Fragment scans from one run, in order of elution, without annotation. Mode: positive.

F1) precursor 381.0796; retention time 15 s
84.0581 5
144.0643 4
305.0724 3
381.0800 100

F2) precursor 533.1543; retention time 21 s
182.0323 17
191.0376 29
200.0430 22
261.0270 9
263.0585 26
272.0642 31
279.0378 11
281.0696 17
321.0487 11
344.0841 10
353.0899 39
362.0964 100
363.0989 10

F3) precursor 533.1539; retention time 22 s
182.0327 19
191.0372 43
200.0430 28
242.0565 7
251.0626 4
261.0274 10
263.0584 28
272.0638 52
279.0360 10
281.0701 27
293.0669 4
321.0495 12
344.0847 16
353.0910 48
362.0951 100
363.0575 5
363.0968 8
364.0927 5
381.0691 5

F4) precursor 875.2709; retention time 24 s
362.0965 100
363.1004 7
533.1531 11
533.6525 5

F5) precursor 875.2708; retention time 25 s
362.0960 100
363.0977 7
533.1528 12
533.6581 5

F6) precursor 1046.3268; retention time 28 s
362.0958 100
363.0959 9
365.1036 19
533.1537 38
533.6548 18
534.1501 5

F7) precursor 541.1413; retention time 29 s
91.0406 10
138.0536 15
139.0618 10
145.0472 8
156.0685 7
161.0299 9
163.0631 11
163.0843 8
168.9590 8
204.0894 8
234.9893 18
246.9839 7
258.9906 9
263.1437 7
271.0482 8
275.0037 10
277.0006 100
278.0036 24
278.9995 9
289.0007 12
295.0130 17
297.0156 8
300.9986 8
308.0094 9
313.9990 7
319.0078 25
321.0078 8
321.0639 7
337.0198 15
361.0857 9
365.1046 43
370.0830 10
377.0359 9
379.0333 39
397.0457 56
457.0681 7

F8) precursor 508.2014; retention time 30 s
91.0438 7
120.0809 100
121.0868 9
131.0471 5
149.0588 7
163.0594 5
166.0863 69
167.0896 9
276.9943 6
281.0710 5
365.1058 19

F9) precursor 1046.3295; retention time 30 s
362.0958 100
363.0957 9
365.1057 15
533.1553 45
533.6561 16
534.1556 4

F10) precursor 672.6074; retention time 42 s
127.0412 5
182.0277 6
191.0354 24
198.9658 5
204.0892 5
231.0283 6
242.0515 13
261.0231 12
263.0713 7
271.0328 7
272.0637 46
279.0316 8
281.0725 14
288.9658 6
303.0394 6
321.0485 22
331.0311 6
332.0815 16
339.0859 6
344.0895 9
353.1010 16
354.0933 6
362.0944 100
362.6614 5
363.0973 10
371.0224 6
381.0712 5
382.9668 6
423.0844 6
439.1205 6
483.0967 10
589.1263 6
604.1417 6
622.0190 9
623.0540 6
636.3464 6

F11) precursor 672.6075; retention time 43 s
144.0253 6
173.9605 4
191.0394 5
237.0303 4
251.0508 5
254.0486 4
259.0826 5
261.0302 7
263.0740 4
272.0663 33
272.2064 6
274.0622 5
279.0420 8
281.0704 21
290.9858 5
293.0826 4
321.0493 7
322.0579 5
334.9410 5
340.0150 5
344.0966 5
345.0946 6
352.9552 4
353.0919 16
362.0968 100
363.0978 10
368.9815 4
406.0517 4
436.0816 4
440.5135 9
456.8904 4
489.0414 4
521.2660 4
527.9387 5
538.0450 5
622.0431 6

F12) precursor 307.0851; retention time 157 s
93.0505 8
95.0470 7
95.0616 7
96.0451 16
97.0672 7
105.0720 7
108.0437 18
115.0414 6
117.0225 7
120.0456 25
123.0785 40
124.0866 100
125.0675 7
125.0870 9
136.0394 26
137.0476 8
141.0800 7
144.9981 7
148.0524 27
173.1522 6
184.0043 32
185.0116 7
186.0004 13
186.0340 33
199.1433 6
204.0446 85
205.0454 6
213.1130 27
223.0323 8
223.0794 6
241.1075 68
242.1084 16
247.1045 8
291.0730 7
305.1671 16
307.0831 52

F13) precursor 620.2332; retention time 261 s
174.0752 7
267.9421 5
278.1378 4
289.9422 7
331.9527 13
351.9605 7
353.9551 5
373.9608 4
393.9705 22
413.9781 13
415.9705 11
455.9842 18
457.9832 7
475.9932 19
477.9900 37
478.9888 4
540.0051 100
541.0126 7
558.0163 32

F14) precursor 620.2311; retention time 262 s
287.9500 4
289.9453 6
290.9260 4
291.9384 5
311.9463 5
331.9530 11
351.9616 5
393.9695 23
395.9680 6
413.9772 11
415.9711 11
455.9865 20
457.9881 4
475.9933 15
477.9883 27
478.9878 6
540.0053 100
541.0059 6
558.0164 35

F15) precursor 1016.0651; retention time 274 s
110.0732 18
143.1168 31
169.1333 61
183.1471 38
197.1283 50
205.1171 30
211.1448 45
268.1599 36
280.1625 46
282.1804 33
313.1930 26
325.1855 100
365.2042 17
396.2243 91
397.2232 18
408.2230 25
413.7312 24
415.2579 30
426.2382 20
448.2334 25
470.2711 18
485.2463 20
509.3057 55
510.3039 24
566.3333 17
572.3246 22
572.8232 22
622.3936 24
729.3976 22
735.4888 18
862.4785 22
863.4824 18
973.0380 18
973.2764 26
973.5353 30
974.0401 18

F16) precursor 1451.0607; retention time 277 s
164.1114 16
183.1503 28
185.1622 10
200.1312 11
211.1602 10
213.1611 9
277.1908 100
278.1947 12
291.1649 10
305.1830 65
337.1146 14
341.2050 19
416.2571 9
454.2443 12
515.3259 55
516.3177 11
524.3137 12
552.3411 11
572.8263 10
862.4942 9
940.5581 10
1143.6489 11
1221.7108 9
1416.5203 10
1416.8368 9
1424.7909 9
1433.5719 10
1434.6005 9
1437.0691 35
1437.2987 49
1437.5854 57
1437.8022 36
1438.0486 36
1438.3281 20
1442.3112 9
1446.7662 14

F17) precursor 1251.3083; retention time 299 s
115.0875 4
183.1490 11
211.1504 7
226.1183 37
227.1119 5
239.1137 5
305.1633 6
323.1713 11
324.1714 7
325.2256 4
327.1619 12
341.1776 10
342.1860 7
408.2573 11
422.2420 6
436.2529 15
438.2345 100
439.2365 22
440.2431 14
470.2499 5
487.2657 5
494.2518 4
511.2853 15
553.2975 4
598.2996 14
606.3643 5
624.3668 13
631.3790 5
640.3762 5
697.3753 6
946.5287 7
947.5442 5
1059.6265 14
1060.6189 8
1063.5875 5
1190.1758 4

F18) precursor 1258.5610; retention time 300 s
183.1483 21
198.1221 23
211.1452 19
215.1396 12
226.1168 100
227.1166 16
228.1338 13
245.1256 21
266.1479 11
305.1604 12
323.1716 45
324.2178 12
327.1627 19
340.2042 14
354.1803 11
396.2178 15
422.2336 12
436.2529 49
470.2397 19
511.2812 21
533.2960 22
552.3126 12
598.2990 18
606.3607 16
624.3686 20
625.3744 17
640.3809 20
641.3750 14
697.3646 11
711.3998 12
878.4877 12
893.9974 16
905.4913 13
947.5283 12
1059.6200 18
1190.6675 11

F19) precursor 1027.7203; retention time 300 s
115.0878 11
169.1317 16
181.0975 14
183.1480 56
198.1231 28
199.1414 17
211.1446 44
226.1179 100
226.1500 12
252.1092 13
257.1235 14
309.1542 16
323.1711 47
325.1870 12
327.1668 18
339.1960 11
342.1870 11
354.1751 18
408.2620 14
422.2385 14
436.2561 36
448.2292 11
453.2408 13
470.2436 11
493.2776 11
511.2863 20
565.3145 13
598.3049 25
624.3715 25
638.3468 13
640.3785 12
663.4143 13
687.3905 15
687.8805 16
697.3723 12
862.4662 13

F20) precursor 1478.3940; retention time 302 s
159.0942 18
183.1471 25
198.1230 20
200.1395 12
212.1428 12
226.1198 100
226.1567 20
323.1670 19
327.1657 17
339.1985 12
341.0976 12
341.1799 53
342.1837 32
367.2328 16
436.2528 51
437.2614 18
440.2544 17
470.2387 15
493.2768 23
512.2871 12
533.3164 16
598.3016 12
606.3575 15
624.3665 13
721.4136 16
862.4761 15
887.4595 14
1059.6024 15
1245.6827 13
1246.6525 18
1404.3634 12
1419.3416 14
1421.5403 14
1449.3413 16
1472.6439 12
1474.7245 14

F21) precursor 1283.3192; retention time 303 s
183.1481 76
198.1253 20
211.1443 69
226.1176 99
226.1542 23
227.1186 25
309.1549 23
323.1714 33
327.1646 30
356.1903 21
388.1632 30
408.2566 24
422.2367 23
436.2540 100
437.2580 30
440.2475 26
470.2487 28
484.7932 25
511.2859 43
533.3069 21
598.3016 29
624.3689 30
625.3697 30
640.3795 33
640.8739 26
697.3740 22
753.4360 28
863.4833 21
893.9911 29
905.4742 21
946.5389 25
952.3273 21
1059.6241 41
1060.6274 26
1143.6483 34
1190.1550 26

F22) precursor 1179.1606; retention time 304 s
101.0719 11
183.1474 16
198.1232 19
211.1451 19
226.1172 100
226.1484 12
227.1198 14
245.1290 10
323.1720 14
327.1734 9
339.1999 13
341.1816 86
342.1832 28
422.2403 12
436.2573 34
437.2595 14
440.2514 10
466.2474 11
470.2490 14
487.2699 9
507.2216 9
511.2879 26
512.2891 10
533.3071 12
598.3101 10
599.3057 9
624.3740 18
697.3738 13
719.3765 9
788.4094 10
806.4210 10
887.4709 15
905.4998 9
946.5377 11
1059.6176 15
1060.6307 12

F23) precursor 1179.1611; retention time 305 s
129.1012 8
183.1480 26
198.1222 10
211.1431 19
226.1187 100
227.1201 8
294.1793 7
309.1544 13
323.1724 23
339.2029 8
341.1807 49
342.1837 16
396.2256 8
408.2575 9
422.2389 10
436.2533 40
437.2635 10
444.2350 10
452.2850 8
453.2451 9
470.2462 11
511.2791 13
533.3099 14
572.8267 8
598.2960 8
606.3610 8
624.3782 15
625.3684 7
697.3749 8
788.4089 12
806.4075 8
887.4869 8
905.4868 17
946.5461 13
1059.6213 15
1060.6345 10

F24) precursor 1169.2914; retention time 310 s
101.0714 18
110.0723 20
169.1320 18
183.1486 53
198.1217 21
200.1403 17
205.1184 17
211.1441 54
226.1193 100
226.1532 38
309.1568 21
323.1720 37
325.1859 17
327.1664 19
327.2014 18
339.2007 20
354.1766 28
408.2569 19
421.2751 18
436.2528 60
437.2578 22
470.2496 23
511.2821 29
552.3065 19
572.3199 27
598.3044 36
624.3718 29
625.3763 19
753.4481 21
754.4440 17
862.4827 21
893.9991 22
1059.6173 34
1060.6338 17
1143.6606 20
1144.6416 20

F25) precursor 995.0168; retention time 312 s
110.0717 11
169.1326 15
181.0942 16
183.1487 58
197.1308 19
198.1243 18
211.1434 47
226.1187 100
227.1189 13
268.1297 38
286.1388 37
323.1686 33
325.1854 12
327.1642 14
339.2001 13
354.1779 28
371.2286 18
381.2155 24
396.2241 15
399.2242 17
400.2256 11
436.2519 31
440.2434 14
453.2436 21
470.2489 12
507.2227 15
511.2882 28
533.3078 14
552.3123 13
598.3067 18
624.3699 30
625.3705 14
697.3729 17
729.4056 18
890.5291 11
946.5488 11

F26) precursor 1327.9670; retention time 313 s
183.1478 32
211.1425 32
226.1164 100
268.1281 49
286.1396 44
309.1552 21
323.1716 40
327.1701 19
339.2049 28
353.2121 14
355.2025 16
363.2022 33
371.2292 25
381.2134 37
399.2236 70
400.2171 15
412.2541 14
436.2563 42
440.2489 16
452.2872 14
470.2446 16
483.2845 14
493.2787 17
511.2848 40
598.3077 32
624.3815 35
625.3694 14
697.3644 17
862.4892 29
946.5430 17
970.5311 16
971.0226 17
1059.6244 21
1060.9327 16
1143.6566 27
1292.7037 16

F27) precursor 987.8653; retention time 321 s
86.0974 14
110.0690 32
120.0836 18
129.1019 14
183.1474 54
197.1334 15
198.1245 18
211.1417 38
226.1170 100
227.1190 18
309.1526 16
323.1664 25
327.1655 26
339.1979 16
340.1858 14
354.1786 22
355.1749 19
356.2049 16
414.2402 14
436.2539 23
440.2470 16
448.2326 15
453.2396 15
493.2790 17
507.2145 13
510.3164 14
511.2916 25
533.3029 15
598.3024 17
608.8546 13
624.3717 21
640.3882 16
640.8724 13
847.8170 15
873.5631 13
984.0545 14

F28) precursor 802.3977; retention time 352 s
118.0665 4
119.0898 4
147.1182 4
151.0065 4
197.1288 7
220.0360 38
286.0693 4
308.9816 4
337.2744 100
338.2763 23
350.1458 5
586.3068 10
587.3018 5
621.5560 5
675.9894 4
684.0154 4
795.7278 5

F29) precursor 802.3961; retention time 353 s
134.0653 5
142.0277 5
170.0794 5
183.1472 4
201.1285 5
212.1376 5
220.0350 13
250.0547 4
294.0940 6
294.1804 5
320.3430 5
337.2733 100
337.9862 5
338.2704 21
339.2741 7
350.1400 5
368.1575 5
373.2223 5
431.1082 6
437.1947 5
438.1919 5
502.4238 4
507.0284 5
543.5461 5
547.0547 4
554.1250 6
556.3134 5
557.3027 7
578.2841 4
590.1278 5
592.9316 4
598.3548 5
705.0256 4
738.9069 4
739.0235 5
753.4595 5

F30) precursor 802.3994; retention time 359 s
122.0601 5
140.0749 5
152.0704 20
167.0211 5
184.0703 7
188.0908 9
220.0350 10
268.0519 4
294.0728 9
324.0977 4
337.2725 88
338.2789 16
339.2808 6
478.2924 6
538.2919 26
539.3077 11
556.3032 100
557.3046 19
558.3014 6
569.3065 6
586.3133 11
587.3066 6
604.3292 7
766.3762 7
802.3962 5

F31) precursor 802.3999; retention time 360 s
93.0707 5
104.1033 4
106.0668 5
134.0614 7
152.0701 15
153.0736 5
170.0811 12
184.0718 7
188.0905 8
199.0173 4
220.0335 9
225.0109 5
229.1283 4
251.0715 4
252.1003 5
294.0745 15
295.0699 6
337.2736 100
338.2789 10
339.2836 6
350.1407 8
385.1068 7
450.8014 4
538.2937 25
539.2972 7
556.3049 67
557.3097 21
558.3051 8
569.3060 5
586.3301 13
587.3242 7
604.3227 15
605.3313 10
633.5420 5
784.3903 5
802.4003 8

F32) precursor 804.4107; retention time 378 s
120.0825 7
134.0597 10
140.0676 20
152.0796 16
184.0718 21
185.0733 8
188.0995 14
195.0023 6
211.1443 7
212.8432 6
220.0371 17
241.1301 9
250.0501 13
294.0728 12
323.1677 7
337.2094 6
339.2855 85
340.2962 28
341.2701 6
443.9749 7
504.1942 6
524.2471 6
540.3127 44
542.3236 8
548.1692 7
558.3205 100
558.4966 7
559.3215 23
572.6895 7
588.3342 9
589.3362 8
604.0118 7
622.0335 13
627.0583 6
778.1533 7
804.4140 7

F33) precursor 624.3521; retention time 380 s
477.9881 6
540.0060 14
558.0181 5
622.0281 100

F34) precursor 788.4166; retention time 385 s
79.0548 4
122.0600 8
122.0901 5
134.0576 6
140.0809 8
152.0724 9
170.0777 7
184.0736 38
188.0932 5
202.0374 4
216.0634 5
220.0406 20
276.0627 11
277.0742 5
293.3296 4
315.0804 4
333.9548 4
337.1077 5
341.3063 5
351.1427 5
400.3290 5
464.3136 7
538.1187 5
542.3227 100
543.3257 29
544.3288 5
572.3273 19
574.7539 5
590.3348 12
603.5338 7
604.5367 5
605.5419 6
620.1136 4
652.7211 4
682.8203 5
752.3950 6

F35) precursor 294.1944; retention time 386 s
95.0860 4
97.0285 4
100.9937 5
112.9892 11
113.0289 6
131.0015 69
149.0119 53
163.1585 7
167.0222 65
202.1871 5
223.0456 18
239.1325 32
240.1357 5
257.1416 43
257.2111 15
275.1506 100
275.2935 5
276.1559 15
277.1545 5

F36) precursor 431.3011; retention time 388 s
103.0203 4
109.1003 5
112.0271 21
131.0009 22
149.0121 36
167.0222 35
167.0534 5
183.1718 12
203.1080 19
212.1113 4
223.0478 100
239.1320 16
257.1436 17
257.2109 8
275.1523 83
276.1580 8
293.1602 21
294.1938 26
294.6965 14
313.1626 4
331.1774 40
332.1775 5
349.1891 55
350.1935 6

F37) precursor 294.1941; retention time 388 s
95.0840 11
98.9732 6
105.0714 5
112.0268 5
117.0510 4
131.0004 17
134.9932 6
149.0128 38
167.0215 39
177.0600 5
187.0348 5
223.0508 16
237.1120 5
239.1308 21
257.1403 42
257.1776 9
258.1464 8
275.1518 100
276.1552 14

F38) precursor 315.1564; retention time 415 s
80.0485 6
93.0712 6
105.0332 21
105.0661 6
120.9703 6
128.9835 6
142.9818 5
144.9920 5
149.0582 31
160.9673 6
161.1424 6
174.9909 9
177.0056 6
197.0128 6
203.0716 6
207.0627 7
215.1000 5
219.1786 9
223.0783 6
239.1285 38
243.1214 10
251.0693 5
253.0816 5
257.1421 34
259.1382 6
271.0999 14
272.2698 5
275.1544 100
275.2636 7
276.1537 23
277.1801 5
291.1271 6
293.1616 55
294.1671 10
298.1669 5
309.1220 5

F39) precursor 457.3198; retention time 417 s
239.1293 17
257.1428 27
275.1532 100
276.1565 10
277.1872 6
293.1624 45
294.1656 6
311.1754 4

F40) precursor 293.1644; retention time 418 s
239.1301 19
257.1400 21
275.1520 100
276.1530 16
293.1609 36

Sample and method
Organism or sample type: Homo sapiens
Instrument: maXis
Study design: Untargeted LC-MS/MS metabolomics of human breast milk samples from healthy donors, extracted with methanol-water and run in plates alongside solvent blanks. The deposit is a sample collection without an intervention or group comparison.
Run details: clinical group: healthy; extract: methanol-water (4:1); method: positive ESI, C18 RP-UPLC, maXis Impact, 5 uL injection; material: breast milk
